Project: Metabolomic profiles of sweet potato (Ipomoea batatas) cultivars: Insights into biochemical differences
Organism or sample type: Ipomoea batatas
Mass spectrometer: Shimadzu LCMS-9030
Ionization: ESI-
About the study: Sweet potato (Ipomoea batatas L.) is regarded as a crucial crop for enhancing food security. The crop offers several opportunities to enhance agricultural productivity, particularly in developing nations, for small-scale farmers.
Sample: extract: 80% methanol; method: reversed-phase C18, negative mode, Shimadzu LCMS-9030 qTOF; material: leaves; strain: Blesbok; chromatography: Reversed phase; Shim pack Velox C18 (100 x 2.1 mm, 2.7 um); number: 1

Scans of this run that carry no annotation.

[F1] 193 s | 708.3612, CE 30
strong (>30%): 191.0559
medium (5-30%): 354.0916 353.0879 192.0592 179.0346 173.0451
weak (<5%): 180.0382 174.0482

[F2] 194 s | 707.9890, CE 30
strong (>30%): 191.0560
medium (5-30%): 354.0916 353.0883 192.0593 179.0348 173.0453
weak (<5%): 180.0379 174.0486

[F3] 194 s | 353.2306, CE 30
strong (>30%): 191.0560
medium (5-30%): 173.0452 135.0447
weak (<5%): 179.0345 127.0396

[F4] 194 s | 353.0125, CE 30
strong (>30%): 191.0559
medium (5-30%): 173.0451 135.0447
weak (<5%): 179.0349 127.0395

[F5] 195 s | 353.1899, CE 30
strong (>30%): 191.0559
medium (5-30%): 173.0453 135.0448
weak (<5%): 179.0346 127.0396

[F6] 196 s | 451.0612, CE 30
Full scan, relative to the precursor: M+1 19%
strong (>30%): 191.0558

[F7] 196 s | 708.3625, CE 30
strong (>30%): 191.0559
medium (5-30%): 354.0913 353.0883 192.0594 179.0348 173.0451
weak (<5%): 180.0382 174.0486

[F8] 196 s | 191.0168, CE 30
strong (>30%): 127.0408 109.0290

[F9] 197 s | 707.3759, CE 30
strong (>30%): 353.0881 191.0558
medium (5-30%): 179.0347 173.0453

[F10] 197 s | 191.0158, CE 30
strong (>30%): 127.0397 109.0293

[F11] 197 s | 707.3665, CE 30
strong (>30%): 353.0881 191.0560
medium (5-30%): 179.0347 173.0452

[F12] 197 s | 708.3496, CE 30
strong (>30%): 353.0883 191.0559
medium (5-30%): 354.0919 192.0596 179.0349 173.0452
weak (<5%): 180.0380 174.0485

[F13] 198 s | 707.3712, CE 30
strong (>30%): 353.0881 191.0560
medium (5-30%): 179.0347 173.0455

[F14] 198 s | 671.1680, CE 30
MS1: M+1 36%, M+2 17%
strong (>30%): 480.5950

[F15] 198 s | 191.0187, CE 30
strong (>30%): 137.0220 111.0067 109.0282 108.0217

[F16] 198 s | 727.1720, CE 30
strong (>30%): 191.0559
medium (5-30%): 375.0699 353.0889
weak (<5%): 173.0462

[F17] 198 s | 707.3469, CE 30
strong (>30%): 353.0882 191.0559
medium (5-30%): 179.0349 173.0452

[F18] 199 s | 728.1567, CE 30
strong (>30%): 728.1533 461.0540 346.0565 191.0551
medium (5-30%): 408.0118 381.0890 192.0593

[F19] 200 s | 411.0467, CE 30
strong (>30%): 375.0707 201.0166 191.0554 179.0349
medium (5-30%): 173.0435 157.0248

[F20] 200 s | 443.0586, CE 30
strong (>30%): 375.0700 191.0559 173.0459 135.0437

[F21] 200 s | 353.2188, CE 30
strong (>30%): 191.0559
medium (5-30%): 173.0452 135.0446
weak (<5%): 179.0348 127.0395

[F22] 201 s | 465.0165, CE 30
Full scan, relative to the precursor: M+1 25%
strong (>30%): 192.9957 191.0554
medium (5-30%): 191.1401

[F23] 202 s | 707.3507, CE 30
strong (>30%): 353.0883 191.0558
medium (5-30%): 179.0349 173.0459

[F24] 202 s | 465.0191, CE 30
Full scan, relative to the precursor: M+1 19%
strong (>30%): 192.9958 191.0554
medium (5-30%): 375.0669 110.9740

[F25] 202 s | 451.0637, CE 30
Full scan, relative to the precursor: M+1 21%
strong (>30%): 191.0553
medium (5-30%): 173.0442

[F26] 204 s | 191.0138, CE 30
strong (>30%): 108.0209

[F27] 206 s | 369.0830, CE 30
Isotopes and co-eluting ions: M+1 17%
strong (>30%): 207.0514

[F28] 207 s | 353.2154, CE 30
strong (>30%): 191.0560
medium (5-30%): 191.1424 173.0450 135.0448
weak (<5%): 127.0399

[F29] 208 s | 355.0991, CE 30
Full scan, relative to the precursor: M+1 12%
strong (>30%): 193.0607 192.0590 191.0567 175.0394 161.0234 160.0173

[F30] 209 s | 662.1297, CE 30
strong (>30%): 345.0478 301.0541 272.0888 191.0610 128.0343
medium (5-30%): 281.0620

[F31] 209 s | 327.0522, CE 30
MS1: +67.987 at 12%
strong (>30%): 267.0304 118.9413

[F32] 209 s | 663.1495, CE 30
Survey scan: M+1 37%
strong (>30%): 595.1664 385.0919 355.0814 305.0716
medium (5-30%): 487.1267 485.5746 475.1239 419.0467

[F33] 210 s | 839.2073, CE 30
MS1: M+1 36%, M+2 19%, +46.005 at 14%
strong (>30%): 305.0700

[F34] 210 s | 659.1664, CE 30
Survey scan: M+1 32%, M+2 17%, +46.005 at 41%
strong (>30%): 305.0704
weak (<5%): 225.1161

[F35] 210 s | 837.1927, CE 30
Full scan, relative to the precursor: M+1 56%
strong (>30%): 305.0703

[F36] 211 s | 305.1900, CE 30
strong (>30%): 225.1134 147.0811
medium (5-30%): 165.0918 163.1117 135.0815
weak (<5%): 181.1230

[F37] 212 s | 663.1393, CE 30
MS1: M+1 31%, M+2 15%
strong (>30%): 305.0702
medium (5-30%): 595.1685
weak (<5%): 225.1120

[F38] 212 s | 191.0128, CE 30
strong (>30%): 111.0454

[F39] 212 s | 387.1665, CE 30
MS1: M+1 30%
strong (>30%): 163.1147

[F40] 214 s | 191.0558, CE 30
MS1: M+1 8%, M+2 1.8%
strong (>30%): 127.0386

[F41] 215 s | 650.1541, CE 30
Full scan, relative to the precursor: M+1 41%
strong (>30%): 292.0835 274.0713 246.0766
medium (5-30%): 230.0810

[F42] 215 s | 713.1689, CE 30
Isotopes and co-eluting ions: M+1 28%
strong (>30%): 353.0878 191.0558
medium (5-30%): 375.0714 355.0932 354.0906 193.0615 192.0619 179.0350

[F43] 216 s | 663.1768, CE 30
strong (>30%): 305.1059 305.0700
medium (5-30%): 225.1158
weak (<5%): 305.1790

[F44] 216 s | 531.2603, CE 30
strong (>30%): 339.0511 295.0618 229.0140 207.0511 191.0558
medium (5-30%): 369.0834 277.0502 269.0808 267.0667 189.0406 185.0242 179.0350 159.0449 109.0292

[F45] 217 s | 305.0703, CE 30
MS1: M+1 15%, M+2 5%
strong (>30%): 225.1124 147.0813
medium (5-30%): 165.0903

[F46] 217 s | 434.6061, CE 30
strong (>30%): 191.0565
medium (5-30%): 192.0609 179.0363 173.0444 137.0244 136.0483 135.0453
weak (<5%): 360.9140

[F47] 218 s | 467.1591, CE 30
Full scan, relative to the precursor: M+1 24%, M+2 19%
strong (>30%): 467.1598
weak (<5%): 191.0572

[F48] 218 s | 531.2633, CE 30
strong (>30%): 339.0511 295.0610 229.0138 191.0558
medium (5-30%): 277.0497 269.0821 267.0656 207.0504 189.0400 185.0235 179.0347 159.0450 147.0447
weak (<5%): 293.0459

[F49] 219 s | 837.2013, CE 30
strong (>30%): 305.0695
medium (5-30%): 531.1156 339.0526 305.1104 303.0930

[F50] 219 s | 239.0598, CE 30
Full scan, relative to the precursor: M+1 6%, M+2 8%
strong (>30%): 159.1014 113.0972

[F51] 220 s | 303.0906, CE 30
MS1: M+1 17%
strong (>30%): 303.0933

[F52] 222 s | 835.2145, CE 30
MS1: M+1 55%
strong (>30%): 303.0907
medium (5-30%): 531.1161

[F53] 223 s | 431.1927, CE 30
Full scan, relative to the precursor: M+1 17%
strong (>30%): 153.0923

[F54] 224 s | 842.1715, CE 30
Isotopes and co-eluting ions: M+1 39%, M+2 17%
strong (>30%): 842.1686 680.1375 569.0735 488.0750 407.0419
medium (5-30%): 375.0683 294.0705

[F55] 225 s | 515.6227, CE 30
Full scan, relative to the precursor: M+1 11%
strong (>30%): 192.0585 191.0563 179.0345 173.0444 161.0249 135.0445
medium (5-30%): 354.0913 353.0862 271.1005 266.0612 243.0652 180.0378 174.0501 133.0309

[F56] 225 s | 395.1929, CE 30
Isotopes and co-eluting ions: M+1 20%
strong (>30%): 379.6695 216.6841 131.4352

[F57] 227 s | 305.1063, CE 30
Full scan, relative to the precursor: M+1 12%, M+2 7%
strong (>30%): 305.1073

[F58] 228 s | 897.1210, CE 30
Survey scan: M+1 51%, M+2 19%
strong (>30%): 380.9927 301.0355
medium (5-30%): 515.1198
weak (<5%): 516.1284

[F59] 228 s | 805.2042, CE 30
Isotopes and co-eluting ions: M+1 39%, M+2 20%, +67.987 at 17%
strong (>30%): 289.0754
medium (5-30%): 516.1208 515.1205 353.0882

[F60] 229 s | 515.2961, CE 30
strong (>30%): 191.0559 179.0347
medium (5-30%): 353.0883 173.0452 161.0241 135.0447

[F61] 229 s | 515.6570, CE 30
strong (>30%): 192.0595 191.0559 180.0382 179.0347
medium (5-30%): 354.0916 353.0887 174.0487 173.0454 136.0482 135.0447
weak (<5%): 161.0234 155.0340

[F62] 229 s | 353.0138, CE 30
strong (>30%): 191.0560 179.0344 135.0449
medium (5-30%): 173.0450 134.0366
weak (<5%): 161.0257 127.0395 107.0512

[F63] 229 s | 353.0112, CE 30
strong (>30%): 191.0557 179.0350 135.0448
medium (5-30%): 173.0460 134.0370
weak (<5%): 161.0231 111.0442

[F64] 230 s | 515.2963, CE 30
strong (>30%): 191.0559 179.0347
medium (5-30%): 353.0883 173.0451 161.0242 135.0447

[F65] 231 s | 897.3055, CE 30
strong (>30%): 380.9926 301.0356
weak (<5%): 301.1451

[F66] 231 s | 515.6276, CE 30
strong (>30%): 192.0594 191.0560 179.0345
medium (5-30%): 354.0922 353.0887 180.0381 174.0486 173.0450 136.0476 135.0444
weak (<5%): 161.0241

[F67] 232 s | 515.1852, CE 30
strong (>30%): 191.0559 179.0347 173.0453
medium (5-30%): 353.0883 135.0447
weak (<5%): 161.0245 155.0343

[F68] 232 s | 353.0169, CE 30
strong (>30%): 191.0560 135.0448
medium (5-30%): 179.0349 173.0453 134.0382 127.0390

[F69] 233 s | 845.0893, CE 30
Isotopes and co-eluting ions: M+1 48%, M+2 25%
strong (>30%): 380.9926 301.0354
medium (5-30%): 516.1277 515.1207
weak (<5%): 516.1135

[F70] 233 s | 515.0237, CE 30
strong (>30%): 191.0559 179.0347 173.0452
medium (5-30%): 353.0881 161.0238 135.0447
weak (<5%): 155.0345

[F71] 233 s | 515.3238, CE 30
strong (>30%): 191.0559 179.0347 173.0453
medium (5-30%): 353.0881 161.0241 135.0447
weak (<5%): 155.0349

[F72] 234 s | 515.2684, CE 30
strong (>30%): 353.0883 191.0559 179.0347 173.0452
medium (5-30%): 135.0446
weak (<5%): 161.0239 155.0344

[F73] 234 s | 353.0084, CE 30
strong (>30%): 191.0555 179.0349 135.0449
medium (5-30%): 173.0445 134.0365
weak (<5%): 191.8894 161.0236 155.0353 137.0234

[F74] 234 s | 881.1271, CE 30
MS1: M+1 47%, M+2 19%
strong (>30%): 364.9977
medium (5-30%): 515.1204 285.0408

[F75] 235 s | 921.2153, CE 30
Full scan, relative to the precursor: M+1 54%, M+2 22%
strong (>30%): 405.0866
weak (<5%): 515.1232

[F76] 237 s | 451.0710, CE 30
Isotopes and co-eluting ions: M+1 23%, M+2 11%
strong (>30%): 451.0695 353.1037 341.1039 338.0786 327.0872 326.0794 309.0769

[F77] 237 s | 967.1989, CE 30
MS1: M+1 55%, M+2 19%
strong (>30%): 451.0708
weak (<5%): 451.1667

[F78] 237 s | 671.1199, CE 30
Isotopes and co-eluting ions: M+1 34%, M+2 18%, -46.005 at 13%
strong (>30%): 509.0876 353.0883 335.0326 291.0448 273.0345 247.0538 191.0559
medium (5-30%): 335.0780 317.0220 260.0011 216.0120 179.0343 173.0457 155.0325

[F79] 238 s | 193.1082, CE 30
strong (>30%): 133.0291
medium (5-30%): 161.0240 134.0368 132.0213

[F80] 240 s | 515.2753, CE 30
strong (>30%): 353.0878 191.0559 179.0347 173.0452
medium (5-30%): 135.0447
weak (<5%): 161.0241 155.0346

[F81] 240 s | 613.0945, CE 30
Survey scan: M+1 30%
strong (>30%): 353.0879 191.0555
medium (5-30%): 515.1220 179.0340 173.0463 135.0449

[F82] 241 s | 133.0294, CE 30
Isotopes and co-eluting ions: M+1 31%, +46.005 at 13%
strong (>30%): 132.0214

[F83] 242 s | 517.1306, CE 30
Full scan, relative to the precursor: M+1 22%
strong (>30%): 179.0348 161.0240
medium (5-30%): 473.1446 355.0934 193.0609 192.0597 191.0561 181.0404 180.0381 175.0503 174.0493 173.0449 135.0456 133.0289

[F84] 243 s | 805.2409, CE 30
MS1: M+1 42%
strong (>30%): 289.1118
medium (5-30%): 515.1196 353.0856 289.0765
weak (<5%): 287.0977

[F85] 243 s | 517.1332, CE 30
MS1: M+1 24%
strong (>30%): 161.0240
medium (5-30%): 473.1465 193.0603 192.0592 191.0561 180.0381 179.0349 173.0452 135.0453 133.0285
weak (<5%): 431.1351 181.0391 174.0488

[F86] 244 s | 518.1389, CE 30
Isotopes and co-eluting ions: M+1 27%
strong (>30%): 162.0269 161.0245
medium (5-30%): 474.1489 193.0613 192.0596 181.0422 180.0383 179.0349 175.0513 135.0433 134.0329 133.0280 132.0218
weak (<5%): 203.0361

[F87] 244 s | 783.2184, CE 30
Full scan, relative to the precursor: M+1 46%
strong (>30%): 267.0910

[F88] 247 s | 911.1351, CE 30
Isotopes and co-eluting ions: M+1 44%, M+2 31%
strong (>30%): 395.0088 315.0512
weak (<5%): 395.1318

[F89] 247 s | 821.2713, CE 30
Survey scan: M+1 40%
strong (>30%): 289.1114

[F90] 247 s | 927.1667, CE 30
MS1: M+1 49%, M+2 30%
strong (>30%): 395.0082 315.0516
medium (5-30%): 289.1110
weak (<5%): 395.1459 353.0880 315.1610

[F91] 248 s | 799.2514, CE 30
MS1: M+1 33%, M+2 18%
strong (>30%): 267.0912
weak (<5%): 487.1580 289.1133
